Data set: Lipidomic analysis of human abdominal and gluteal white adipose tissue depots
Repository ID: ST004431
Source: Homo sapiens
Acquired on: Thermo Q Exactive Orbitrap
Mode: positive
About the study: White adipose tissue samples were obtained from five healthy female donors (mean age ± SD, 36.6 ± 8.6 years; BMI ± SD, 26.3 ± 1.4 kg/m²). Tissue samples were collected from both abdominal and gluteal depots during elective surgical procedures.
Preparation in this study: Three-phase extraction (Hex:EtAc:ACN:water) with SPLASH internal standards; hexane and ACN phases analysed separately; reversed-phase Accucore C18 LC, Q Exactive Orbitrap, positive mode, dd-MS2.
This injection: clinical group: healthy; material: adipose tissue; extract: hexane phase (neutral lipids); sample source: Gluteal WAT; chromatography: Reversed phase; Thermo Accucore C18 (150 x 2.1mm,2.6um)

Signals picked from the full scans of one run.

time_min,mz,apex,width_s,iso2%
17.40,712.712,8.4e5,13,-
17.40,942.809,6.6e5,71,-
17.40,712.699,5.9e5,11,-
17.40,940.798,5.5e5,70,-
17.40,773.666,5.0e5,21,-
17.40,821.733,4.6e5,45,-
17.40,973.598,3.3e5,21,-
17.40,604.540,2.7e5,16,-
17.40,858.764,2.1e5,32,-
17.45,930.813,1.2e6,13,-
17.45,545.459,6.9e5,32,-
17.45,854.610,5.7e5,37,-
17.45,546.461,4.0e5,24,-
17.45,935.766,3.8e5,29,-
17.45,291.253,3.0e5,42,-
17.45,419.248,2.9e5,123,-
17.45,724.615,1.7e5,48,-
17.49,523.474,9.5e5,24,-
17.49,816.812,7.8e5,29,-
17.49,312.363,5.3e5,514,-
17.49,827.591,4.7e5,29,-
17.49,881.628,3.9e5,26,-
17.49,763.998,2.0e5,18,-
17.49,379.253,1.6e5,18,-
17.53,889.651,1.2e6,21,-
17.53,932.830,1.1e6,18,-
17.53,549.489,1.1e6,26,-
17.53,575.505,1.0e6,34,-
17.53,852.764,8.8e5,16,-
17.53,968.774,7.4e5,24,-
17.53,474.308,3.8e5,320,-
17.53,957.640,3.5e5,29,-
17.53,305.304,2.7e5,136,-
17.53,860.687,2.1e5,29,-
17.58,909.752,1.1e6,18,-
17.58,842.792,8.7e5,29,-
17.58,880.794,8.4e5,24,-
17.58,816.606,6.8e5,29,-
17.58,799.684,5.7e5,24,-
17.58,906.643,5.2e5,26,-
17.58,842.832,4.6e5,24,-
17.58,879.623,4.0e5,21,-
17.58,263.237,3.2e5,45,-
17.58,747.652,2.9e5,29,-
17.58,283.264,2.3e5,864,-
17.62,915.669,8.9e5,16,-
17.62,908.755,4.8e5,13,-
17.62,905.642,2.6e5,18,-
17.62,753.649,2.5e5,32,-
17.62,365.106,2.4e5,459,-
17.62,549.417,2.1e5,21,-
17.62,571.473,1.9e5,18,-
17.62,358.368,1.8e5,18,-
17.67,842.808,1.4e6,29,-
17.67,577.520,1.1e6,34,-
17.67,774.665,8.3e5,16,-
17.67,896.817,3.9e5,29,-
17.67,825.700,3.6e5,29,-
17.67,281.248,3.3e5,454,-
17.67,1025.625,2.7e5,18,-
17.71,1129.318,1.5e6,13,50
17.71,517.429,8.6e5,37,-
17.71,902.819,7.7e5,835,-
17.71,843.795,4.9e5,21,-
17.71,293.212,4.3e5,60,-
17.71,350.327,1.9e5,37,-
17.71,796.737,1.6e5,18,-
17.75,1128.316,1.1e6,10,-
17.75,868.653,1.0e6,37,-
17.75,932.656,3.2e5,29,-
17.75,551.505,2.3e5,66,-
17.75,629.555,2.1e5,96,-
17.75,502.411,2.0e5,26,-
17.80,923.712,1.5e6,32,-
17.80,842.616,5.0e5,24,-
17.80,774.733,2.9e5,13,-
17.80,331.003,2.5e5,42,-
17.80,465.363,2.1e5,18,-
17.84,295.227,6.3e5,1122,-
17.84,913.669,5.6e5,13,-
17.84,939.686,5.1e5,34,-
17.84,861.641,4.9e5,10,-
17.84,868.628,3.9e5,29,-
17.84,887.652,3.0e5,10,-
17.84,1035.689,1.9e5,24,-
17.88,942.757,7.1e5,13,-
17.88,603.536,5.5e5,74,-
17.88,752.749,2.8e5,10,-
17.88,759.223,2.2e5,18,-
17.93,944.827,1.6e6,29,-
17.93,773.607,1.2e6,16,-
17.93,947.772,6.2e5,58,-
17.93,895.852,4.0e5,24,-
17.93,294.940,3.0e5,34,-
17.93,507.442,2.1e5,13,-
17.93,674.411,1.6e5,26,-
17.93,647.459,1.6e5,34,-
17.97,799.625,1.4e6,24,17
17.97,946.842,1.1e6,29,-
17.97,949.727,1.1e6,21,-
